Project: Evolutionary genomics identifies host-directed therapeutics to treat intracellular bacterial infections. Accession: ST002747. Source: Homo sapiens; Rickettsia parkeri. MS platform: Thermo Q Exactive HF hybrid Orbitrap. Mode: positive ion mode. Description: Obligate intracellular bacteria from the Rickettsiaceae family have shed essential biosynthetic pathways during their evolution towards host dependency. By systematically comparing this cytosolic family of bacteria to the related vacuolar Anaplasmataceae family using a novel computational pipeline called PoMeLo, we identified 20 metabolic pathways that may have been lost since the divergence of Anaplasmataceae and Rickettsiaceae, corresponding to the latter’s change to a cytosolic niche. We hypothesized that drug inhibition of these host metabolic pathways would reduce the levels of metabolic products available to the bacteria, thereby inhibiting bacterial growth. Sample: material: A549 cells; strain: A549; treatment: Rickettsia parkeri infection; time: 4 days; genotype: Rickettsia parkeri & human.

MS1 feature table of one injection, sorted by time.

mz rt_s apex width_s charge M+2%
140.991 71 4.4e5 8 - -
154.123 71 4.3e5 2 - -
156.102 71 4.2e5 3 - -
207.996 71 4.1e5 2 - -
131.533 71 3.5e5 6 - -
187.981 71 3.3e5 11 - -
240.032 71 3.2e5 4 - -
198.177 71 2.9e5 11 - -
223.016 71 2.9e5 2 - -
256.154 71 2.4e5 4 - -
304.916 71 2.4e5 6 - -
195.993 71 2.3e5 12 - -
74.060 72 4.2e5 3 - -
195.088 72 2.4e5 2 - -
310.855 72 2.4e5 12 - -
279.858 72 2.1e5 5 - -
128.107 72 2.2e6 2 - -
125.060 72 4.5e5 2 - -
254.196 72 3.4e5 2 - -
178.107 72 2.9e5 2 - -
110.015 72 2.7e5 6 - -
88.932 72 2.2e5 10 - -
215.125 72 2.4e6 2 1 -
404.946 72 1.5e6 2 - -
144.138 72 1.2e6 2 - -
328.196 72 1.1e6 2 - -
137.000 72 1.0e6 17 - -
363.920 72 8.9e5 2 - -
261.017 72 7.3e5 2 - -
204.123 72 5.9e5 4 - -
238.201 72 5.8e5 2 - -
175.133 72 5.7e5 2 - -
217.990 72 5.4e5 2 - -
90.009 72 4.3e5 4 - -
183.000 72 4.0e5 2 - -
236.149 72 3.7e5 2 - -
394.918 72 3.7e5 2 - -
284.206 72 3.2e5 2 - -
214.144 72 3.1e5 4 - -
182.967 72 3.1e5 4 - -
100.957 72 2.5e5 8 - -
210.134 73 1.4e6 3 - -
341.924 73 1.3e6 20 - -
182.995 73 1.2e6 21 - -
216.196 73 7.5e5 2 - -
107.070 73 7.0e5 3 - -
117.102 73 5.5e5 2 - -
144.989 73 4.7e5 11 - -
356.264 73 3.7e5 2 - -
225.015 73 3.5e5 14 - -
222.134 73 3.2e5 2 - -
276.180 73 3.0e5 2 - -
131.070 73 3.0e5 2 - -
204.098 73 2.5e5 9 - -
267.043 73 6.1e5 2 - -
371.946 73 5.7e5 3 - -
362.253 73 2.6e5 2 - -
165.112 74 2.6e6 2 1 -
254.160 74 1.3e6 2 - -
195.124 74 1.1e6 2 - -
182.139 74 1.1e6 2 - -
217.180 74 3.9e5 2 - -
103.075 74 3.1e5 3 - -
144.066 74 2.9e5 7 - -
423.790 74 2.3e5 12 - -
237.133 74 2.3e5 3 - -
171.959 74 2.3e5 12 - -
143.107 74 2.3e5 2 - -
272.222 74 8.7e5 3 - -
372.223 74 5.9e5 2 - -
160.133 74 5.8e5 2 - -
101.060 74 4.3e5 3 - -
214.101 74 3.9e5 2 - -
196.549 74 3.1e5 2 - -
538.722 74 3.1e5 12 - -
204.991 74 2.3e5 9 - -
217.107 74 2.2e5 4 - -
113.017 74 4.3e5 7 - -
252.144 74 4.0e5 3 - -
362.174 74 3.6e5 2 - -
324.202 74 3.1e5 4 - -
270.078 74 3.1e5 2 - -
153.011 74 2.4e5 10 - -
125.071 75 1.4e6 2 - -
387.267 75 4.0e5 2 - -
348.201 75 3.6e5 3 - -
254.211 75 2.8e5 3 - -
112.520 75 2.5e5 9 - -
169.977 75 2.0e6 18 - -
129.959 75 1.3e6 17 - -
298.222 75 8.4e5 2 - -
158.117 75 7.5e5 6 - -
281.196 75 7.3e5 3 - -
182.022 75 7.1e5 16 - -
95.086 75 6.9e5 8 - -
298.186 75 6.3e5 2 - -
447.283 75 4.2e5 2 - -
224.988 75 3.7e5 17 - -
207.123 75 3.5e5 2 - -
137.998 75 2.8e5 6 - -
343.924 75 2.3e5 14 - -
213.148 75 2.2e5 6 - -
433.819 76 1.5e6 12 - -
268.175 76 1.2e6 2 - -
180.022 76 8.5e5 8 - -
504.319 76 4.9e5 2 - -
416.248 76 4.6e5 2 - -
196.017 76 4.5e5 4 - -
137.988 76 4.2e5 26 - -
275.982 76 4.2e5 1 - -
334.222 76 4.0e5 2 - -
431.823 76 3.3e5 10 - -
103.131 76 3.0e5 11 - -
178.991 76 2.9e5 5 - -
110.025 76 2.9e5 7 - -
296.170 76 2.6e5 2 - -
317.196 76 2.6e5 2 - -
406.826 76 2.4e5 10 - -
158.986 76 2.4e5 9 - -
408.826 76 2.3e5 5 - -
219.174 76 2.2e5 10 - -
217.118 76 2.5e6 3 1 -
104.071 76 1.2e6 3 - -
77.999 76 7.7e5 6 - -
214.077 76 4.5e5 10 - -
77.039 76 3.2e5 3 - -
187.096 76 3.1e5 3 - -
270.191 77 1.0e6 3 - -
264.892 77 7.7e5 2 - -
258.206 77 5.0e5 2 - -
214.100 77 4.9e5 3 - -
100.932 77 4.8e5 15 - -
253.165 77 3.4e5 2 - -
87.004 77 2.6e5 6 - -
220.154 77 2.4e5 2 - -
112.519 77 2.3e5 2 - -
112.967 77 2.2e5 12 - -
212.000 77 2.1e6 2 - -
253.027 77 2.0e6 2 - -
357.930 77 1.8e6 2 - -
215.978 77 1.3e6 2 - -
351.951 77 1.1e6 1 - -
111.984 77 4.2e5 13 - -
179.110 77 4.2e5 2 - -
469.296 77 4.0e5 2 2 -
233.005 77 3.7e5 2 - -
145.054 77 3.5e5 2 - -
355.934 77 2.9e5 2 - -
151.075 77 2.9e5 2 - -
449.155 77 2.7e5 2 - -
216.159 77 5.6e5 2 - -
372.274 77 4.5e5 2 - -
168.011 77 3.5e5 2 - -
342.248 77 2.3e5 2 - -
80.049 78 2.1e6 18 1 -
176.092 78 7.6e5 2 - -
256.063 78 4.1e5 2 - -
220.082 78 3.9e5 2 - -
398.903 78 9.9e5 4 - -
240.180 78 5.7e5 3 - -
157.083 78 5.2e5 2 - -
289.248 78 4.9e5 2 - -
235.026 78 4.7e5 2 - -
400.898 78 3.6e5 4 - -
314.217 78 3.5e5 2 - -
382.243 78 3.5e5 2 - -
166.086 78 2.3e5 5 - -
339.136 79 1.1e6 2 - -
316.187 79 7.2e5 2 - -
394.907 79 6.9e5 4 1 -
180.174 79 5.5e5 2 - -
61.047 79 4.5e5 2 - -
491.309 79 4.2e5 2 2 -
144.102 79 4.1e5 2 - -
373.887 79 3.9e5 3 - -
227.164 79 3.2e5 2 - -
61.048 79 3.1e5 2 - -
208.169 79 3.0e5 2 - -
245.175 79 2.7e5 2 - -
163.148 79 2.4e5 2 - -
209.154 79 2.3e5 2 - -
454.861 79 1.4e6 2 1 55
254.968 79 1.0e6 2 - -
156.986 79 1.0e6 2 - -
248.977 79 7.5e5 2 - -
530.882 79 6.1e5 2 1 -
214.101 79 4.7e5 3 - -
270.983 79 3.8e5 2 - -
115.959 79 3.2e5 2 - -
468.886 79 3.1e5 2 - -
179.128 79 1.2e6 3 - -
295.995 79 1.1e6 2 - -
187.133 79 7.0e5 2 - -
397.905 79 6.7e5 3 - -
462.895 79 6.5e5 2 1 -
136.022 79 6.4e5 13 - -
196.155 79 5.8e5 3 - -
268.983 79 4.6e5 2 - -
491.851 79 3.6e5 2 - -
277.933 79 3.6e5 2 - -
423.864 79 3.4e5 2 - -
513.321 79 3.3e5 2 - -
426.269 79 3.1e5 2 - -
166.050 79 2.9e5 2 - -
249.975 79 2.9e5 2 - -
240.144 79 2.9e5 2 - -
290.004 79 2.9e5 2 - -
458.858 79 2.2e5 2 - -
117.102 80 1.4e6 2 - -
386.874 80 7.9e5 4 - -
303.173 80 7.0e5 2 - -
388.872 80 3.1e5 4 - -
130.533 80 2.7e5 10 - -
74.060 81 1.0e6 2 - -
182.941 81 2.7e5 4 - -
318.886 81 1.9e6 2 - -
255.043 81 8.8e5 2 - -
320.884 81 7.8e5 2 - -
298.074 81 5.6e5 2 - -
115.089 81 5.5e5 2 - -
94.065 81 2.4e5 3 - -
116.071 81 2.3e6 2 - -
162.076 81 2.0e6 2 - -
90.055 81 1.8e6 2 - -
284.207 81 1.1e6 2 - -
360.212 81 7.9e5 2 - -
228.160 81 4.5e5 2 - -
206.102 81 4.1e5 2 - -
213.148 81 4.0e5 2 - -
231.159 81 3.9e5 2 - -
257.222 82 2.3e6 2 - -
129.102 82 2.3e6 2 - -
267.180 82 1.8e6 2 - -
202.144 82 1.7e6 2 - -
270.042 82 1.6e6 1 - -
337.122 82 1.2e6 2 - -
123.080 82 1.1e6 2 - -
226.165 82 1.0e6 2 - -
132.102 82 9.8e5 3 - -
238.165 82 9.2e5 2 - -
234.134 82 9.2e5 2 - -
97.065 82 9.0e5 2 - -
153.091 82 8.7e5 2 - -
95.086 82 8.5e5 2 - -
153.127 82 8.1e5 2 - -
337.237 82 7.5e5 2 - -
142.086 82 7.5e5 2 - -
115.075 82 6.6e5 2 - -
167.107 82 6.5e5 2 - -
320.170 82 6.5e5 1 - -
107.086 82 5.8e5 2 - -
262.165 82 5.5e5 2 - -
276.144 82 5.4e5 2 - -
370.259 82 5.3e5 2 - -
128.107 82 5.3e5 3 - -
449.814 82 5.3e5 4 - -
340.197 82 5.1e5 2 - -
155.107 82 5.0e5 2 - -
101.060 82 5.0e5 3 - -
171.993 82 4.9e5 4 - -
139.075 82 4.9e5 2 - -
111.080 82 4.9e5 2 - -
317.211 82 4.8e5 2 - -
183.102 82 4.7e5 2 - -
185.117 82 4.6e5 2 - -
109.101 82 4.6e5 3 - -
91.054 82 4.3e5 3 - -
141.091 82 4.2e5 3 - -
306.191 82 4.0e5 3 - -
242.175 82 3.8e5 2 - -
280.176 82 3.7e5 2 - -
334.186 82 3.3e5 2 - -
335.127 82 2.6e6 2 - -
281.095 82 2.3e6 2 - -
142.123 82 1.8e6 2 - -
165.112 82 1.6e6 2 - -
116.082 82 1.5e6 2 - -
288.155 82 1.5e6 2 - -
156.102 82 1.4e6 2 - -
190.126 82 1.3e6 2 - -
335.221 82 1.3e6 2 - -
174.112 82 1.2e6 2 - -
229.118 82 9.9e5 2 - -
158.117 82 9.5e5 2 - -
86.060 82 9.3e5 3 - -
387.223 82 9.1e5 2 - -
314.181 82 6.6e5 2 - -
102.055 82 6.6e5 2 - -
304.891 82 5.2e5 1 - -
162.112 82 4.6e5 2 - -
154.086 82 4.0e5 2 - -
169.086 82 3.9e5 2 - -
140.107 82 2.8e5 3 - -
128.071 82 2.6e5 3 - -
97.040 83 2.0e6 2 - -
334.143 83 1.5e6 2 - -
333.039 83 1.4e6 2 - -
458.261 83 1.2e6 2 - -
340.394 83 1.2e6 2 - -
332.182 83 1.2e6 2 - -
233.113 83 9.7e5 2 - -
126.091 83 9.2e5 2 - -
357.236 83 9.0e5 2 - -
260.168 83 8.6e5 2 - -
374.065 83 8.2e5 2 - -
312.104 83 5.8e5 1 - -
144.102 83 5.2e5 3 - -
832.478 83 5.0e5 2 - -
770.605 83 4.9e5 2 - -
120.066 83 4.1e5 2 - -
88.051 83 2.4e5 4 - -
60.045 83 2.6e6 4 - -
240.180 83 2.3e6 2 - -
177.112 83 2.3e6 2 - -
564.359 83 2.2e6 2 1 -
788.614 83 1.9e6 2 1 -
342.337 83 1.9e6 2 1 -
370.368 83 1.8e6 2 - -
720.588 83 1.8e6 2 1 -
744.589 83 1.6e6 2 1 -
784.585 83 1.6e6 2 1 -
716.558 83 1.3e6 2 - -
608.385 83 1.2e6 2 - -
692.558 83 1.2e6 2 1 -
401.262 83 1.1e6 2 - -
98.014 83 1.1e6 4 - -
327.201 83 1.0e6 1 - -
258.279 83 1.0e6 2 - -
379.249 83 1.0e6 3 - -
246.862 83 1.0e6 7 - -
217.105 83 1.0e6 3 - -
398.399 83 9.9e5 2 - -
746.569 83 9.8e5 2 1 -
756.553 83 9.7e5 2 1 -
205.017 83 9.6e5 4 - -
652.411 83 8.8e5 1 - -
185.201 83 8.8e5 2 - -
107.517 83 7.3e5 3 - -
782.568 83 7.0e5 1 1 -
214.077 83 6.6e5 2 - -
690.542 83 6.6e5 2 - -
81.393 83 6.4e5 2 - -
186.222 83 6.2e5 2 - -
772.620 83 5.2e5 1 - -
165.096 83 5.1e5 1 - -
77.039 83 5.0e5 6 - -
84.508 83 4.5e5 2 - -
478.971 83 3.9e5 3 - -
416.228 83 3.6e5 1 - -
153.993 83 3.2e5 2 - -
183.136 83 2.6e5 2 - -
109.522 83 1.8e6 4 - -
433.819 83 1.1e6 7 - -
678.507 83 1.0e6 2 1 -
214.253 83 1.0e6 2 - -
423.275 83 9.6e5 2 - -
445.288 83 7.8e5 2 - -
369.384 83 7.8e5 3 - -
77.999 83 7.0e5 4 - -
314.305 83 6.7e5 2 - -
149.079 83 5.6e5 1 - -
108.081 83 5.3e5 2 - -
467.301 83 5.1e5 1 - -
143.082 83 5.0e5 2 - -
360.821 83 3.6e5 4 - -
81.395 83 3.5e5 1 - -
111.984 83 3.3e5 6 - -
511.328 83 3.3e5 1 - -
326.920 84 2.5e6 8 - -
110.519 84 6.3e5 5 - -
307.900 84 6.2e5 14 - -
464.722 84 6.2e5 4 - -
364.798 84 5.5e5 10 - -
272.258 84 5.2e5 2 - -
72.044 84 4.9e5 4 - -
306.902 84 3.7e5 8 - -
304.902 84 3.0e5 5 - -
202.107 84 3.0e5 1 - -
553.755 84 2.3e5 4 - -
79.021 84 2.3e6 2 - -
332.911 84 1.5e6 9 1 -
130.086 84 1.4e6 2 - -
182.976 84 9.1e5 6 - -
182.977 84 8.4e5 7 - -
318.792 84 8.0e5 5 - -
357.823 84 6.4e5 4 - -
107.070 84 6.0e5 5 - -
366.798 84 5.9e5 7 - -
206.139 84 5.8e5 3 - -
68.994 84 5.6e5 6 - -
328.321 84 5.2e5 3 - -
270.315 84 3.5e5 3 - -
506.751 84 3.0e5 5 - -
196.155 84 1.8e6 2 - -
173.078 84 1.3e6 3 - -
290.269 84 9.3e5 5 - -
303.904 84 6.1e5 5 - -
116.143 84 5.3e5 9 - -
400.342 84 4.4e5 3 - -
103.131 84 3.6e5 3 - -
